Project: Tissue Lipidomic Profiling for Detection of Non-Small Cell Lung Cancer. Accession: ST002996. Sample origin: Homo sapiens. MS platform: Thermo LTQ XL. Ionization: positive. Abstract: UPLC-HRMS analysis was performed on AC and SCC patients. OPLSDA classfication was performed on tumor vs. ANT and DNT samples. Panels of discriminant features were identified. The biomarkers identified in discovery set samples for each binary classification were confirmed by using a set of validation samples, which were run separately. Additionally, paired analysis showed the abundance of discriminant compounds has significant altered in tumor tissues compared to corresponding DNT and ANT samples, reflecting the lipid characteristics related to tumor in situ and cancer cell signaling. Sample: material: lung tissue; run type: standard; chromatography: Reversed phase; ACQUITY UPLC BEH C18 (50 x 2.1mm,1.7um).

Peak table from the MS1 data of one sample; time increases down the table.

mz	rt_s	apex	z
141.066	555	1.1e5	-
266.013	556	1.2e5	-
363.330	556	1.1e5	-
195.138	557	9.8e4	-
749.546	557	9.2e4	-
163.112	557	8.4e4	-
146.092	559	1.2e5	-
548.848	559	1.1e5	-
143.118	559	9.4e4	-
155.070	559	9.2e4	-
156.138	559	8.9e4	-
128.071	559	8.7e4	-
433.242	559	8.1e4	-
124.076	560	1.4e5	-
797.633	560	1.3e5	-
180.087	560	1.3e5	-
283.263	560	1.2e5	-
443.035	560	9.5e4	-
425.305	561	1.1e5	-
731.627	561	1.1e5	-
127.087	561	1.0e5	-
150.091	561	9.6e4	-
680.424	561	9.2e4	-
320.316	561	8.5e4	-
186.149	561	8.5e4	-
414.431	561	8.2e4	-
712.681	562	1.7e5	-
328.285	562	1.4e5	-
209.096	562	1.4e5	-
172.170	562	1.2e5	-
117.066	562	1.1e5	-
181.122	562	1.1e5	-
467.194	562	8.7e4	-
828.619	562	7.9e4	-
450.083	562	7.7e4	-
295.227	563	1.2e5	-
473.265	563	1.1e5	-
371.315	563	1.1e5	-
750.562	563	9.1e4	-
220.170	565	1.2e5	-
197.037	565	1.2e5	-
389.123	565	1.2e5	-
272.258	565	1.1e5	-
259.039	565	1.1e5	-
458.280	565	1.0e5	-
368.113	565	8.9e4	-
327.201	565	8.6e4	-
141.102	565	8.0e4	-
800.634	566	3.0e5	-
424.282	566	1.2e5	-
754.646	566	1.1e5	-
142.050	566	1.1e5	-
237.153	566	1.1e5	-
136.112	566	8.4e4	-
250.080	567	1.1e5	-
154.005	567	1.1e5	-
436.341	567	9.1e4	-
137.082	567	8.5e4	-
361.366	567	8.4e4	-
681.508	568	1.8e5	-
474.304	568	1.0e5	-
314.269	568	9.8e4	-
111.092	568	9.2e4	-
363.330	568	8.4e4	-
548.162	569	1.3e5	-
734.648	569	1.1e5	-
357.008	569	1.1e5	-
137.025	569	7.8e4	-
259.135	570	1.4e5	-
227.183	570	1.2e5	-
313.199	570	9.6e4	-
150.066	570	9.3e4	-
109.076	570	9.1e4	-
138.066	570	8.1e4	-
110.060	572	1.2e5	-
214.180	572	1.2e5	-
227.212	572	1.1e5	-
242.284	572	1.0e5	-
453.167	572	1.0e5	-
186.149	572	8.2e4	-
297.262	573	1.2e5	-
223.169	573	9.3e4	-
146.081	573	8.0e4	-
337.329	574	1.3e5	-
360.133	574	1.3e5	-
144.175	574	1.2e5	-
162.071	574	1.1e5	-
207.073	574	1.0e5	-
155.107	574	1.0e5	-
291.272	574	1.0e5	-
433.090	574	1.0e5	-
121.127	574	9.7e4	-
566.570	574	8.6e4	-
279.093	575	1.5e5	-
173.081	575	1.1e5	-
128.071	575	9.0e4	-
520.509	576	3.7e5	-
441.297	576	1.1e5	-
320.288	576	9.6e4	-
571.143	576	9.2e4	-
